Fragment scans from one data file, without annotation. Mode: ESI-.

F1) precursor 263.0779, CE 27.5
# above 50% of base peak
59.013

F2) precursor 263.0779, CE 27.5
# above 50% of base peak
59.013

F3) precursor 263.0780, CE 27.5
# above 50% of base peak
59.013

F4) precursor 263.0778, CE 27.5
# above 50% of base peak
59.013
# 4-15%
96.959

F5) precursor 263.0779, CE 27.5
# above 50% of base peak
59.013

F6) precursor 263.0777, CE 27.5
# above 50% of base peak
59.013

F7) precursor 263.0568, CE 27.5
# above 50% of base peak
161.060, 191.071
# 15-50%
219.066
# 4-15%
263.057, 59.013, 160.053, 189.056, 117.070, 162.064
# below 4%
102.047, 192.075

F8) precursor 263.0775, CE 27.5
# above 50% of base peak
59.013

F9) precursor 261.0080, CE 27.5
# above 50% of base peak
261.008, 181.050
# 15-50%
119.049, 163.040, 135.045, 93.034
# 4-15%
72.992, 59.013, 199.007, 79.956, 219.123, 215.002, 78.958, 191.056, 80.916, 225.098
# below 4%
85.028, 87.008, 112.987, 111.008, 71.013, 110.984

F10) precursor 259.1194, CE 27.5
# above 50% of base peak
217.108, 155.107
# 15-50%
199.097, 259.119, 171.102, 59.013, 78.958, 96.969
# 4-15%
137.097, 218.111, 156.111

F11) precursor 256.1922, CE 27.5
# above 50% of base peak
74.024
# 15-50%
256.192
# 4-15%
212.202

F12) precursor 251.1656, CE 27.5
# above 50% of base peak
137.097, 207.175
# 15-50%
251.166
# 4-15%
205.160, 138.100, 208.179

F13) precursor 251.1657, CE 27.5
# above 50% of base peak
137.097, 207.175
# 15-50%
251.166
# 4-15%
138.100, 59.013, 205.159, 208.179

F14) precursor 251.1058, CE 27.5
# above 50% of base peak
251.106, 78.958, 96.969
# 4-15%
191.056
# below 4%
163.040, 192.059, 119.049, 59.013

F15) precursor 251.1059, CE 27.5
# above 50% of base peak
251.106, 78.958
# 15-50%
96.969

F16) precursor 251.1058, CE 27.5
# above 50% of base peak
78.958, 251.106, 96.969

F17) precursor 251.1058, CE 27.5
# above 50% of base peak
251.106, 78.958, 96.969

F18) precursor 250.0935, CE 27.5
# above 50% of base peak
78.958, 250.094, 96.969
# 4-15%
80.962
# below 4%
98.973

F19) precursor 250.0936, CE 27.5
# above 50% of base peak
250.094, 78.958, 96.969
# 4-15%
98.973
# below 4%
119.049, 163.040, 191.056

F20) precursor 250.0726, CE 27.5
# above 50% of base peak
132.029, 88.039
# 15-50%
250.073
# 4-15%
115.003, 78.958, 96.969, 71.013, 135.044, 114.019

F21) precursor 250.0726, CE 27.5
# above 50% of base peak
132.030, 88.039
# 15-50%
78.958, 250.073, 96.969
# 4-15%
115.003, 71.013, 114.019, 135.044

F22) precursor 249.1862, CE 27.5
# above 50% of base peak
249.186
# 4-15%
59.013
# below 4%
205.159, 71.013, 205.195, 219.029, 77.037, 157.192, 231.757, 51.903

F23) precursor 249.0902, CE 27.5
# above 50% of base peak
78.958, 249.090, 96.969

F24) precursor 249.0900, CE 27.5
# above 50% of base peak
78.958, 132.029, 88.039, 96.969, 249.090
# 4-15%
115.003, 71.013
# below 4%
114.019, 135.045

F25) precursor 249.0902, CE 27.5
# above 50% of base peak
78.958, 96.969
# 15-50%
249.090

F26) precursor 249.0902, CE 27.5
# above 50% of base peak
78.958, 96.969, 249.090

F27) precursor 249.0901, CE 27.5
# above 50% of base peak
96.969, 78.958, 249.090

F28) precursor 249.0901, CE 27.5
# above 50% of base peak
78.958, 96.969, 249.090

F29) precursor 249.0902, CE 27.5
# above 50% of base peak
78.958, 96.969
# 15-50%
249.090

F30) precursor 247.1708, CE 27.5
# above 50% of base peak
247.171
# below 4%
220.171

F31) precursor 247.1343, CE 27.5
# above 50% of base peak
247.134, 145.029
# 15-50%
117.034, 119.049
# 4-15%
121.029, 163.040, 123.044
# below 4%
162.032, 146.032, 133.029

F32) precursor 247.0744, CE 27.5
# above 50% of base peak
96.969, 78.958
# 15-50%
247.074

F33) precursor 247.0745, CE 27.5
# above 50% of base peak
78.958, 96.969, 247.074
# 4-15%
72.992
# below 4%
173.045

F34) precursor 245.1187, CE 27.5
# above 50% of base peak
119.049, 245.119
# 15-50%
163.040, 145.029, 117.034
# 4-15%
121.029, 120.053

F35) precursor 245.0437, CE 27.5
# above 50% of base peak
78.958, 245.044, 152.995
# 15-50%
171.006
# 4-15%
119.034, 96.969, 101.023, 59.013
# below 4%
129.102, 71.013, 70.090

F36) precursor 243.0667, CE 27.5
# above 50% of base peak
135.008
# 15-50%
91.018
# 4-15%
153.019, 136.011

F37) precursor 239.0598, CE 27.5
# above 50% of base peak
239.060, 96.959, 159.102
# below 4%
160.106, 113.096

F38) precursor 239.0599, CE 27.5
# above 50% of base peak
96.959, 239.060
# 15-50%
59.013, 159.102
# 4-15%
179.056

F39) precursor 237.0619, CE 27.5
# above 50% of base peak
87.008
# 15-50%
129.019, 71.013
# 4-15%
75.008, 237.062, 59.013, 70.067, 72.992, 89.023, 133.014, 85.028, 113.023, 101.023, 78.958, 147.029, 88.011
# below 4%
193.036

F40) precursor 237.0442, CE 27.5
# above 50% of base peak
96.959, 237.044
# 4-15%
157.087

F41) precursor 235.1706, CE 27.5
# above 50% of base peak
235.171
# 4-15%
70.352, 59.013
# below 4%
61.745, 87.409, 168.483, 94.551, 145.388

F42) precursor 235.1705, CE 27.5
# above 50% of base peak
235.171
# below 4%
59.013

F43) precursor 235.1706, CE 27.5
# above 50% of base peak
235.171
# below 4%
73.028, 69.312, 59.013

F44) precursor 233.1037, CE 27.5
# above 50% of base peak
233.104, 217.072, 149.009
# 15-50%
59.013
# 4-15%
218.073, 173.045, 74.990, 134.993, 93.034, 78.958, 150.009, 96.969
# below 4%
161.063, 93.000

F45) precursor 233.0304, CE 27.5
# above 50% of base peak
59.013
# 15-50%
71.013, 93.034, 173.045
# 4-15%
129.019, 111.008, 67.018, 83.013, 57.033, 85.028, 99.008
# below 4%
111.044

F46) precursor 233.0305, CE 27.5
# above 50% of base peak
59.013
# 15-50%
71.013, 173.045, 129.019, 93.034
# 4-15%
111.008, 99.008, 195.087, 57.033, 85.028, 83.013, 104.034, 67.018, 73.028
# below 4%
87.008, 101.024

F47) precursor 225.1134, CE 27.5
# above 50% of base peak
59.013
# 15-50%
225.113
# 4-15%
97.065

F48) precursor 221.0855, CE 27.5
# above 50% of base peak
133.069
# 15-50%
59.013, 221.085
# 4-15%
134.072

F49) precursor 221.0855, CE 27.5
# above 50% of base peak
133.069
# 15-50%
59.013, 221.085
# 4-15%
134.072

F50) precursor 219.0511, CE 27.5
# above 50% of base peak
87.008, 219.051
# 15-50%
85.028, 97.029, 59.013
# 4-15%
111.008, 129.018, 71.013, 201.041, 69.034, 141.019, 73.028, 83.013, 111.044, 109.029
# below 4%
57.033, 81.033, 157.050

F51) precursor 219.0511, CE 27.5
# above 50% of base peak
87.008
# 15-50%
219.051, 59.013, 85.029, 97.029
# 4-15%
129.019, 71.013, 69.033, 111.008, 57.033, 201.041, 141.019, 83.049, 83.013, 111.044, 81.034
# below 4%
73.028, 101.023, 55.018, 67.018

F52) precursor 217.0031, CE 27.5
# above 50% of base peak
59.013
# 15-50%
217.003, 174.992

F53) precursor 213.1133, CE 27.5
# above 50% of base peak
169.123
# 15-50%
213.113
# 4-15%
151.112, 170.126
# below 4%
183.139, 195.139

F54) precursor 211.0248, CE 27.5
# above 50% of base peak
151.003
# 15-50%
107.013, 211.025, 65.002
# 4-15%
83.013, 152.007, 178.998
# below 4%
63.023

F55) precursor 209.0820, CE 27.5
# above 50% of base peak
179.035, 194.058, 161.024
# 15-50%
121.029, 176.048, 209.082, 151.040
# 4-15%
191.071, 180.038, 105.034, 195.062, 162.027, 133.029

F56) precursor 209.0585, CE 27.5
# above 50% of base peak
209.059, 78.958, 96.969
# 15-50%
121.029
# 4-15%
59.013, 85.029, 89.024, 188.135, 166.051, 124.040, 66.073

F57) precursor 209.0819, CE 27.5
# above 50% of base peak
91.054, 209.082
# 15-50%
165.055, 121.029, 147.044
# 4-15%
163.040, 135.044, 92.058
# below 4%
117.034, 119.049, 191.071

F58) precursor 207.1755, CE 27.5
# above 50% of base peak
137.097
# 15-50%
149.097, 59.013, 207.175, 177.019, 192.043
# 4-15%
191.108, 138.100, 129.019, 61.987, 147.029, 205.160
# below 4%
71.013, 149.024, 189.128

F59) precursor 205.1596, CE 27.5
# above 50% of base peak
205.160
# below 4%
69.461, 189.128, 59.013

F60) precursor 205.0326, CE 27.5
# above 50% of base peak
63.023
# 15-50%
205.033
# 4-15%
59.013
# below 4%
64.026

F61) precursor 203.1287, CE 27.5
# above 50% of base peak
203.129
# 15-50%
157.123
# 4-15%
127.112, 155.107
# below 4%
158.126, 96.969, 78.958

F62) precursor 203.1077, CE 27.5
# above 50% of base peak
203.108, 180.042
# 15-50%
148.052
# 4-15%
59.013, 181.046
# below 4%
149.056

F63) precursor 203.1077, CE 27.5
# above 50% of base peak
203.108, 180.042
# 15-50%
148.052
# 4-15%
59.013, 181.046
# below 4%
149.056, 61.987

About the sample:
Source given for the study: Solidago canadensis
Mass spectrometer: Q Exactive
Project: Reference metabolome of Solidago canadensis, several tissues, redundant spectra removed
